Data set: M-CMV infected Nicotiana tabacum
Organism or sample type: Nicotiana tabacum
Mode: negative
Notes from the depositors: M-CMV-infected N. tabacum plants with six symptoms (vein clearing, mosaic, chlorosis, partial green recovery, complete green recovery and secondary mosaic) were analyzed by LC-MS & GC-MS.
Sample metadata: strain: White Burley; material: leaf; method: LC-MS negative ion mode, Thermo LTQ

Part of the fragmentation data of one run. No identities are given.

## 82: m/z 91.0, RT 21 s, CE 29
70.7 (1)
90.8 (100)

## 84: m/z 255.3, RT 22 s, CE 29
139.1 (7)
155.0 (6)
180.1 (2)
192.9 (6)
195.1 (8)
196.9 (3)
207.9 (2)
211.2 (30)
226.9 (4)
227.5 (3)
228.8 (4)
230.9 (10)
234.0 (6)
236.2 (21)
237.0 (45)
237.7 (10)
238.8 (5)
243.0 (9)
255.2 (100)

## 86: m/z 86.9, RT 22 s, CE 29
86.0 (9)
86.7 (100)

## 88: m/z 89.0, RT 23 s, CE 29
88.7 (100)

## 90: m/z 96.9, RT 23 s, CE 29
52.6 (4)
96.8 (100)

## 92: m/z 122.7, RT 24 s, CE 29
59.7 (4)
77.7 (12)
78.7 (3)
91.9 (1)
93.8 (2)
101.9 (1)
102.9 (4)
103.8 (6)
104.6 (2)
122.9 (100)

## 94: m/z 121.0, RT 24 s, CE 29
60.6 (1)
74.0 (1)
91.9 (2)
92.9 (8)
100.9 (2)
102.9 (5)
103.9 (1)
120.8 (100)

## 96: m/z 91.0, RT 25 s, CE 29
89.0 (1)
90.7 (100)

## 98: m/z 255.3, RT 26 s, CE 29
88.8 (1)
151.8 (4)
165.0 (4)
168.8 (7)
171.0 (3)
190.9 (6)
193.1 (6)
197.0 (8)
211.3 (5)
212.8 (15)
222.0 (9)
225.5 (5)
229.1 (4)
231.0 (8)
234.4 (7)
235.9 (1)
237.3 (26)
238.5 (7)
241.4 (3)
246.9 (8)
255.2 (100)

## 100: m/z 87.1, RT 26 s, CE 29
86.8 (100)

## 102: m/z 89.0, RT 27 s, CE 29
87.8 (6)
88.8 (100)

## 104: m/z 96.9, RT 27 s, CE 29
52.7 (4)
96.6 (100)

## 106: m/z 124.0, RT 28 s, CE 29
61.7 (100)
79.6 (77)
104.9 (7)
105.8 (4)
123.8 (30)

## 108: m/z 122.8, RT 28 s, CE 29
58.8 (3)
77.7 (4)
94.9 (2)
102.9 (1)
103.9 (5)
105.1 (4)
122.9 (100)

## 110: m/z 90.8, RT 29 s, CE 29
88.8 (2)
90.8 (100)

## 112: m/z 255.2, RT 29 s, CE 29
105.0 (3)
113.6 (3)
119.1 (2)
125.2 (3)
127.0 (2)
164.9 (2)
166.1 (2)
168.2 (1)
177.3 (5)
192.1 (3)
199.1 (6)
207.1 (2)
208.2 (4)
209.4 (3)
210.9 (9)
213.1 (2)
233.8 (14)
234.5 (7)
236.0 (26)
237.2 (26)
238.2 (5)
244.8 (5)
255.1 (100)

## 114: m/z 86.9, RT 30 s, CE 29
85.8 (6)
86.7 (100)

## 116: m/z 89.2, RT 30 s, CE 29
87.7 (2)
88.7 (100)

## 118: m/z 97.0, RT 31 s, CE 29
52.7 (4)
96.6 (100)

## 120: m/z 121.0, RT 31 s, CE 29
60.8 (2)
88.9 (1)
92.9 (8)
101.0 (1)
102.9 (4)
120.9 (100)

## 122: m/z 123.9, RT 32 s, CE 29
61.8 (100)
78.0 (3)
79.6 (86)
104.9 (5)
123.7 (25)

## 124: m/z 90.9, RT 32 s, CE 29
86.9 (1)
88.8 (1)
90.7 (100)

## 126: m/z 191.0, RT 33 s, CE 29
110.8 (100)
172.9 (37)

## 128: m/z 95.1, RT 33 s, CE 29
58.9 (1)
63.9 (1)
84.0 (1)
85.9 (1)
87.0 (1)
94.7 (100)
95.4 (3)

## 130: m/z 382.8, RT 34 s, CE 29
190.8 (100)

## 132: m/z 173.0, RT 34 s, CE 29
110.8 (53)
128.8 (100)

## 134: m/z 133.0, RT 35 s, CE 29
114.9 (18)
132.8 (100)

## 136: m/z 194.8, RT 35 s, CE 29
96.7 (100)

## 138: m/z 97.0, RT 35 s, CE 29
80.0 (1)
96.8 (100)

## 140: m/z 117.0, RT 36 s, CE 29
71.9 (1)
72.9 (1)
98.9 (1)
116.8 (100)
